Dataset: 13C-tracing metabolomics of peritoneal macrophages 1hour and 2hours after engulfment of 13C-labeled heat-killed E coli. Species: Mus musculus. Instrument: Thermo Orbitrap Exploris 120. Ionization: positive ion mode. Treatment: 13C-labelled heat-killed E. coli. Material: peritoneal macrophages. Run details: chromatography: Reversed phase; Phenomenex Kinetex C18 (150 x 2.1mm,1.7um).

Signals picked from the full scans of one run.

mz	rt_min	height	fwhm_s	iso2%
440.777	0.62	6.1e4	2	-
387.922	0.62	5.5e4	2	-
404.800	0.62	5.1e4	1	-
269.284	0.62	4.7e4	3	-
148.060	0.62	6.2e5	2	-
382.866	0.62	5.1e5	3	-
192.024	0.62	2.5e5	2	-
240.925	0.62	2.5e5	3	-
248.197	0.62	1.9e5	1	-
271.965	0.62	1.1e5	2	-
311.983	0.62	1.0e5	1	-
502.825	0.62	1.0e5	2	-
336.840	0.62	1.0e5	2	-
498.783	0.62	9.7e4	2	-
580.721	0.62	9.0e4	2	-
102.092	0.62	8.9e4	13	-
333.965	0.62	7.7e4	1	-
116.995	0.62	7.5e4	7	-
582.765	0.62	6.8e4	1	-
600.706	0.62	5.9e4	1	-
82.065	0.62	5.9e4	2	-
360.884	0.62	5.5e4	2	-
500.780	0.62	5.4e4	1	-
560.783	0.62	5.0e4	2	-
88.076	0.62	4.7e4	2	-
264.911	0.62	4.5e4	1	-
203.053	0.62	4.0e5	2	-
404.848	0.62	3.8e5	2	-
323.011	0.62	6.4e4	2	-
440.824	0.62	6.1e4	2	-
556.742	0.62	5.5e4	1	-
662.707	0.62	5.0e4	1	-
212.043	0.62	4.8e4	7	-
74.060	0.63	4.4e5	1	-
140.068	0.63	1.2e5	2	-
156.042	0.63	9.9e4	1	-
146.118	0.63	4.5e5	1	-
556.899	0.63	1.4e5	1	-
700.884	0.63	1.1e5	1	-
217.082	0.63	5.0e4	2	-
758.843	0.63	4.8e4	1	-
417.002	0.64	8.9e5	2	33
438.984	0.64	5.1e5	2	-
500.985	0.64	5.1e5	2	-
381.026	0.64	3.0e5	2	-
536.961	0.64	2.5e5	2	-
496.943	0.64	2.1e5	1	-
616.902	0.64	1.9e5	2	-
620.944	0.64	1.8e5	2	-
447.932	0.64	1.8e5	4	-
440.981	0.64	1.7e5	2	-
509.932	0.64	1.5e5	4	-
554.902	0.64	1.3e5	2	-
618.899	0.64	1.2e5	2	-
696.939	0.64	1.2e5	2	-
498.940	0.64	1.2e5	2	-
432.976	0.64	1.1e5	2	-
484.059	0.64	1.1e5	3	-
474.961	0.64	1.1e5	1	-
73.275	0.64	1.1e5	1	-
255.145	0.64	1.1e5	1	-
678.902	0.64	1.0e5	2	-
223.064	0.64	1.0e5	3	-
531.914	0.64	1.0e5	2	-
560.940	0.64	9.6e4	2	-
718.921	0.64	9.0e4	4	-
505.891	0.64	8.6e4	2	-
656.921	0.64	8.2e4	1	-
538.958	0.64	8.1e4	2	-
740.903	0.64	7.9e4	3	-
534.917	0.64	7.9e4	1	-
638.884	0.64	7.6e4	2	-
594.920	0.64	7.6e4	3	-
596.917	0.64	7.5e4	1	-
476.958	0.64	7.3e4	1	-
506.040	0.64	6.6e4	1	-
516.959	0.64	6.5e4	2	-
640.882	0.64	6.1e4	1	-
532.920	0.64	6.1e4	2	-
454.958	0.64	6.0e4	3	-
762.885	0.64	5.4e4	2	-
576.884	0.64	5.3e4	1	-
405.947	0.64	5.3e4	4	-
696.843	0.64	5.2e4	1	-
642.925	0.64	5.2e4	1	-
578.881	0.64	4.5e4	1	-
353.036	0.64	5.4e5	3	-
389.973	0.64	4.9e5	4	-
576.980	0.64	3.9e5	4	-
598.962	0.64	3.9e5	2	-
554.998	0.64	3.7e5	4	-
375.018	0.64	2.7e5	2	-
558.943	0.64	2.4e5	2	-
673.117	0.64	2.4e5	2	-
771.094	0.64	1.8e5	2	-
494.977	0.64	1.1e5	3	-
462.077	0.64	1.1e5	4	-
682.064	0.64	9.3e4	4	-
449.993	0.64	8.9e4	1	-
582.036	0.64	7.9e4	4	-
